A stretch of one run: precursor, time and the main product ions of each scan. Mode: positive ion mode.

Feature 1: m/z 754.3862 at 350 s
130.074 (43)
133.106 (39)
147.083 (42)
161.131 (31)
171.118 (54)
173.132 (63)
196.123 (33)
197.137 (61)
199.122 (32)
219.122 (31)
299.122 (33)
313.215 (38)
314.221 (55)
374.237 (40)
395.210 (49)
453.265 (46)
454.270 (32)
455.234 (55)
494.378 (33)
515.275 (38)
527.657 (41)
573.299 (54)
618.340 (40)
633.327 (38)
634.303 (48)
635.303 (96)
693.348 (82)
694.344 (46)
694.396 (44)
695.339 (100)
696.323 (32)
746.948 (33)
751.341 (38)
751.396 (44)
751.489 (49)
752.393 (66)

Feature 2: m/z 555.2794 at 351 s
79.053 (9)
80.044 (10)
87.047 (16)
105.066 (14)
117.070 (7)
125.099 (8)
133.106 (16)
134.102 (8)
146.096 (9)
159.120 (18)
161.122 (7)
177.018 (7)
177.109 (18)
180.100 (7)
222.968 (8)
267.836 (15)
272.202 (8)
289.210 (7)
302.257 (10)
337.162 (13)
338.133 (9)
349.177 (9)
379.178 (9)
380.175 (7)
394.298 (8)
415.239 (8)
435.236 (22)
451.311 (9)
495.216 (9)
496.243 (15)
496.265 (15)
507.831 (11)
507.894 (10)
512.830 (9)
552.314 (10)
555.283 (100)

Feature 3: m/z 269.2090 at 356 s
151.151 (6)
152.149 (8)
169.123 (8)
209.190 (6)
211.039 (6)
211.175 (4)
213.957 (9)
230.136 (6)
251.174 (9)
254.151 (4)
269.207 (100)

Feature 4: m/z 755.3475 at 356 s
115.055 (3)
117.070 (3)
119.088 (4)
121.103 (4)
133.086 (4)
145.103 (3)
155.973 (3)
161.136 (3)
171.115 (4)
173.136 (3)
198.139 (3)
253.196 (12)
254.201 (6)
265.184 (2)
279.129 (3)
313.217 (7)
314.224 (3)
395.215 (3)
515.262 (5)
516.265 (3)
518.812 (2)
575.287 (3)
576.293 (3)
616.323 (3)
633.332 (4)
634.333 (3)
635.291 (5)
636.306 (4)
675.345 (4)
693.351 (9)
694.339 (3)
695.317 (18)
696.323 (9)
753.367 (23)
753.499 (100)
755.346 (92)

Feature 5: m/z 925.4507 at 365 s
101.058 (12)
133.087 (14)
203.154 (14)
210.142 (11)
239.145 (14)
303.191 (12)
355.188 (17)
401.336 (13)
417.148 (11)
484.297 (12)
511.253 (11)
550.639 (12)
557.007 (12)
567.298 (12)
583.326 (15)
605.317 (12)
647.318 (15)
685.347 (13)
725.382 (13)
736.459 (16)
805.379 (18)
825.568 (21)
826.567 (17)
827.577 (22)
843.444 (12)
847.441 (17)
855.504 (12)
864.543 (14)
865.417 (36)
866.420 (14)
867.400 (15)
868.392 (12)
921.558 (12)
921.998 (20)
922.450 (22)
925.440 (100)

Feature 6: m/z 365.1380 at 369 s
125.049 (9)
135.121 (4)
149.133 (5)
216.129 (6)
243.090 (4)
267.110 (7)
282.149 (7)
303.202 (8)
305.172 (5)
305.236 (6)
335.159 (6)
349.275 (6)
365.135 (100)

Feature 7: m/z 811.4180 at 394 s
119.089 (3)
147.113 (5)
167.082 (4)
167.833 (3)
175.150 (3)
177.111 (4)
259.207 (3)
309.251 (3)
369.280 (3)
451.281 (3)
467.302 (3)
509.329 (3)
511.307 (7)
570.339 (3)
571.322 (8)
572.327 (7)
630.381 (4)
631.347 (9)
632.343 (4)
689.397 (5)
691.363 (12)
749.405 (9)
750.413 (7)
751.388 (24)
752.370 (4)
752.423 (3)
753.382 (8)
793.513 (3)
807.474 (5)
807.996 (4)
808.480 (5)
808.547 (3)
808.828 (4)
809.427 (44)
809.520 (3)
811.411 (100)

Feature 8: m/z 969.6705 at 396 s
89.061 (5)
91.055 (3)
117.073 (4)
131.087 (5)
149.135 (4)
159.112 (3)
166.091 (3)
172.121 (3)
213.162 (3)
221.131 (3)
223.143 (3)
237.163 (3)
239.965 (4)
306.159 (3)
409.173 (3)
429.300 (4)
442.289 (7)
471.287 (4)
488.303 (3)
547.317 (3)
591.420 (4)
667.351 (5)
693.394 (3)
793.430 (3)
799.810 (3)
847.440 (4)
890.948 (3)
908.426 (5)
909.450 (3)
910.493 (3)
936.879 (4)
944.533 (3)
965.694 (4)
967.451 (21)
968.086 (3)
969.675 (100)

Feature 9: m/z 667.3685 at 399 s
89.063 (4)
118.078 (4)
121.102 (6)
126.850 (6)
133.084 (7)
173.135 (7)
177.116 (5)
185.031 (6)
188.103 (5)
190.123 (4)
212.201 (6)
215.181 (5)
245.142 (4)
253.215 (14)
254.149 (5)
275.043 (4)
280.128 (5)
349.143 (4)
367.249 (4)
427.284 (15)
485.319 (4)
487.300 (8)
488.318 (6)
540.240 (4)
547.328 (17)
559.373 (4)
566.333 (4)
600.687 (4)
607.339 (29)
607.391 (4)
608.348 (10)
631.858 (4)
655.854 (4)
664.475 (8)
665.397 (23)
667.366 (100)

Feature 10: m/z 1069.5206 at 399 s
131.091 (9)
173.131 (6)
185.135 (8)
343.229 (5)
647.381 (5)
649.374 (9)
707.409 (6)
709.382 (15)
767.441 (6)
769.414 (14)
770.407 (9)
827.458 (8)
828.460 (7)
829.409 (6)
829.470 (8)
829.998 (5)
830.472 (7)
887.478 (15)
889.467 (19)
890.412 (6)
891.484 (7)
901.354 (5)
947.472 (5)
948.490 (11)
949.487 (10)
969.838 (7)
1007.524 (6)
1008.504 (6)
1009.501 (11)
1052.567 (5)
1065.519 (14)
1066.525 (6)
1066.648 (5)
1067.540 (73)
1067.764 (6)
1069.528 (100)

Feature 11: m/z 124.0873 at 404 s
123.091 (11)
124.087 (100)

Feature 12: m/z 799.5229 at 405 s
89.057 (11)
129.085 (6)
133.085 (9)
166.094 (5)
206.158 (5)
225.992 (5)
306.250 (5)
313.280 (6)
325.232 (6)
367.306 (7)
407.203 (5)
449.184 (5)
452.329 (6)
516.334 (5)
619.438 (5)
726.746 (5)
737.431 (5)
739.438 (5)
741.416 (6)
768.477 (5)
770.919 (5)
772.475 (6)
782.992 (6)
790.521 (6)
793.444 (5)
795.525 (9)
795.573 (7)
795.968 (5)
796.462 (8)
796.554 (13)
796.925 (5)
797.023 (11)
797.445 (8)
797.510 (12)
797.992 (5)
799.514 (100)

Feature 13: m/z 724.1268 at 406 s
89.058 (68)
117.075 (33)
133.067 (32)
133.085 (83)
144.077 (65)
177.113 (58)
197.134 (33)
199.096 (31)
210.126 (36)
256.171 (32)
283.239 (41)
294.062 (32)
330.250 (33)
349.183 (38)
388.790 (32)
392.700 (34)
400.286 (32)
419.229 (35)
425.206 (44)
604.360 (31)
625.427 (35)
663.369 (68)
664.384 (52)
665.378 (55)
699.122 (32)
716.456 (31)
716.790 (34)
718.105 (48)
719.937 (39)
720.503 (38)
721.186 (46)
721.389 (41)
721.957 (60)
722.147 (68)
722.434 (51)
722.478 (100)

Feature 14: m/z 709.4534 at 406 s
85.102 (40)
89.059 (46)
117.090 (28)
133.087 (43)
146.058 (17)
177.108 (33)
199.126 (22)
247.205 (17)
248.217 (16)
293.167 (15)
298.171 (16)
331.190 (16)
342.202 (14)
346.857 (20)
353.730 (17)
471.334 (17)
504.869 (15)
591.595 (19)
639.292 (15)
650.710 (19)
651.426 (14)
681.353 (15)
701.402 (18)
702.130 (25)
703.797 (20)
705.753 (19)
706.479 (22)
707.392 (21)
707.460 (48)
707.530 (27)
707.798 (71)
709.451 (100)

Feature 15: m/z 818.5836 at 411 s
89.059 (5)
93.009 (3)
109.100 (5)
133.086 (16)
147.117 (4)
171.116 (4)
177.115 (3)
185.129 (3)
187.149 (3)
205.168 (3)
227.176 (5)
243.119 (3)
255.232 (100)
256.236 (10)
257.231 (7)
267.210 (4)
297.260 (3)
337.294 (5)
409.300 (3)
560.811 (3)
577.357 (4)
620.775 (4)
639.395 (3)
661.899 (3)
697.449 (5)
749.737 (3)
757.521 (3)
759.394 (4)
801.570 (6)
802.567 (3)
815.223 (3)
815.461 (7)
815.496 (6)
816.494 (5)
816.551 (5)
818.590 (61)

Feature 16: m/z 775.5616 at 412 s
89.060 (5)
133.087 (8)
175.097 (3)
177.113 (7)
197.137 (2)
213.162 (2)
221.136 (5)
255.232 (100)
256.236 (19)
299.260 (3)
326.190 (3)
757.539 (6)
773.459 (2)
775.566 (22)

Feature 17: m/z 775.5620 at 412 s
89.061 (9)
115.075 (5)
116.964 (2)
131.070 (2)
133.086 (10)
177.113 (6)
221.135 (3)
243.151 (2)
255.233 (100)
256.236 (17)
485.297 (2)
551.303 (8)
757.531 (10)
758.545 (5)
771.445 (3)
771.978 (3)
772.452 (4)
773.417 (2)
775.560 (37)

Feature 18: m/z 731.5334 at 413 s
89.059 (10)
131.083 (3)
133.088 (12)
161.133 (2)
177.115 (3)
255.232 (100)
256.237 (23)
257.239 (3)
431.320 (2)
491.343 (3)
507.280 (3)
611.373 (3)
671.399 (3)
713.506 (5)
728.444 (3)
728.527 (3)
729.423 (2)
731.537 (16)

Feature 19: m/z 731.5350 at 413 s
89.059 (3)
133.086 (4)
177.115 (3)
255.233 (100)
256.237 (20)
257.236 (3)
507.278 (3)
551.355 (3)
611.377 (5)
671.408 (2)
713.508 (10)
714.505 (6)
728.428 (3)
729.448 (2)
731.537 (31)

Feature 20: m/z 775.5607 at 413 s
89.060 (6)
133.085 (9)
141.097 (2)
144.077 (2)
157.088 (2)
173.136 (2)
177.111 (7)
221.134 (3)
227.201 (2)
247.204 (4)
255.234 (100)
256.237 (16)
291.246 (3)
341.259 (3)
352.396 (2)
407.139 (2)
431.338 (3)
467.331 (2)
473.291 (3)
483.201 (3)
496.270 (2)
547.348 (2)
551.301 (5)
581.808 (3)
713.492 (3)
757.535 (7)
758.533 (4)
759.556 (3)
771.461 (2)
772.104 (2)
772.446 (4)
772.978 (2)
773.477 (4)
775.559 (20)

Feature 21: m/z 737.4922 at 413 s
735.487 (100)
737.492 (11)

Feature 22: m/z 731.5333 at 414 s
89.061 (7)
133.086 (7)
135.116 (3)
144.077 (2)
161.133 (3)
177.108 (2)
213.165 (2)
221.133 (3)
255.193 (3)
255.233 (100)
256.237 (25)
311.275 (3)
431.312 (3)
491.350 (3)
507.268 (3)
551.364 (3)
671.398 (3)
713.510 (7)
714.499 (2)
728.396 (2)
729.414 (4)
731.530 (22)

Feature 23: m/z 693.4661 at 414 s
691.462 (100)
693.466 (11)

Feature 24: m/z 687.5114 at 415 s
89.060 (4)
133.086 (8)
177.110 (3)
255.232 (100)
256.237 (18)
669.477 (15)
670.478 (6)
687.511 (28)

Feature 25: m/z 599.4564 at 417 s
89.061 (5)
133.085 (4)
255.233 (100)
256.236 (19)
581.427 (26)
582.428 (6)
599.456 (18)

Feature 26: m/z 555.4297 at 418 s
89.060 (6)
133.089 (3)
255.232 (100)
256.236 (17)
257.237 (2)
537.399 (16)
538.401 (7)
553.334 (6)
555.434 (7)

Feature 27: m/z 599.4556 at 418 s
81.069 (2)
89.059 (4)
133.086 (11)
177.112 (4)
255.232 (100)
256.236 (18)
349.184 (3)
537.393 (3)
581.428 (15)
582.439 (3)
582.473 (3)
596.723 (2)
597.317 (3)
599.456 (14)

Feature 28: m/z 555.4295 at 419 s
89.060 (3)
147.116 (3)
177.115 (2)
255.232 (100)
256.238 (12)
439.365 (2)
493.310 (6)
511.306 (3)
537.400 (15)
538.398 (5)
553.334 (12)
555.429 (4)

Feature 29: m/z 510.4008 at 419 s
85.105 (2)
89.057 (3)
142.937 (4)
255.151 (2)
255.232 (100)
256.236 (20)
257.240 (5)
493.377 (20)
494.378 (5)
507.290 (4)
508.299 (5)

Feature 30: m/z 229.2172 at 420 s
79.055 (6)
82.078 (9)
83.050 (4)
84.091 (6)
89.061 (5)
95.087 (5)
99.117 (6)
101.058 (5)
103.077 (5)
117.092 (4)
124.090 (5)
135.119 (9)
139.141 (5)
161.134 (6)
169.100 (5)
173.156 (5)
177.149 (6)
187.120 (4)
205.177 (5)
209.182 (4)
211.092 (5)
229.218 (100)

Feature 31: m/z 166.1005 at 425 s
99.088 (8)
122.097 (6)
124.088 (51)
125.071 (8)
139.093 (7)
142.965 (6)
148.113 (11)
149.071 (11)
166.098 (100)

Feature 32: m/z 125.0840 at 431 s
108.079 (16)
125.087 (100)

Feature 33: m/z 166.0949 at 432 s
84.043 (7)
95.079 (7)
120.082 (7)
124.087 (69)
125.081 (20)
142.966 (8)
149.130 (7)
160.992 (6)
166.097 (100)

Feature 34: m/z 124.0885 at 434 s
83.061 (7)
84.063 (2)
124.086 (100)

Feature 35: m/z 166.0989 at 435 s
123.077 (6)
123.099 (7)
124.087 (100)
125.041 (11)
125.088 (13)
166.097 (77)

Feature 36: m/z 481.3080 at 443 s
89.061 (8)
102.070 (4)
122.103 (3)
133.067 (3)
133.084 (14)
139.148 (3)
144.076 (7)
173.092 (3)
173.135 (2)
175.098 (3)
177.096 (3)
177.118 (6)
207.174 (3)
220.126 (3)
256.268 (3)
283.264 (51)
285.261 (2)
298.080 (3)
299.273 (2)
321.283 (2)
345.321 (3)
359.085 (3)
404.165 (3)
443.343 (5)
444.354 (6)
445.352 (2)
447.315 (3)
462.353 (3)
463.767 (3)
470.282 (2)
477.365 (3)
479.335 (5)
481.306 (100)

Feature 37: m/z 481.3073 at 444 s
79.056 (4)
89.061 (7)
109.094 (2)
132.088 (3)
133.078 (2)
155.102 (3)
161.134 (5)
180.076 (3)
187.093 (3)
205.049 (3)
206.046 (2)
211.042 (2)
221.140 (3)
232.138 (3)
240.895 (3)
247.245 (3)
251.841 (2)
258.723 (2)
277.163 (2)
283.264 (21)
284.269 (2)
330.123 (4)
338.203 (2)
339.253 (2)
362.313 (2)
365.316 (3)
415.334 (3)
421.359 (3)
433.354 (2)
462.382 (2)
470.823 (2)
479.345 (10)
481.309 (100)

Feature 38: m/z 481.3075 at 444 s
89.118 (21)
121.108 (17)
137.126 (18)
175.153 (17)
177.112 (17)
227.103 (26)
283.244 (27)
283.266 (56)
283.320 (15)
284.998 (14)
307.164 (28)
310.304 (17)
364.357 (29)
371.224 (19)
374.145 (26)
383.367 (26)
399.184 (21)
425.345 (27)
433.354 (18)
441.145 (17)
461.225 (16)
461.359 (21)
479.313 (34)
481.303 (100)

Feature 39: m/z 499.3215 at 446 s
79.051 (6)
80.948 (7)
81.073 (5)
133.075 (5)
135.119 (17)
137.130 (6)
149.135 (5)
161.116 (5)
171.087 (5)
175.130 (7)
177.153 (7)
189.165 (11)
191.181 (7)
205.194 (6)
248.906 (5)
261.261 (25)
309.098 (7)
347.221 (7)
381.304 (23)
387.319 (7)
404.106 (7)
435.310 (5)
436.313 (4)
443.329 (5)
458.021 (5)
496.341 (8)
497.337 (9)
497.586 (4)
499.320 (100)

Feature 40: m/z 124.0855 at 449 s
108.067 (4)
124.088 (100)

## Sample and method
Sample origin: Homo sapiens
Instrument: maXis
Study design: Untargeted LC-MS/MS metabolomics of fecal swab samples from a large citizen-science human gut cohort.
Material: feces
Clinical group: healthy
Extract: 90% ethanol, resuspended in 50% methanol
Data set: AmericanGut3K dataset
MassIVE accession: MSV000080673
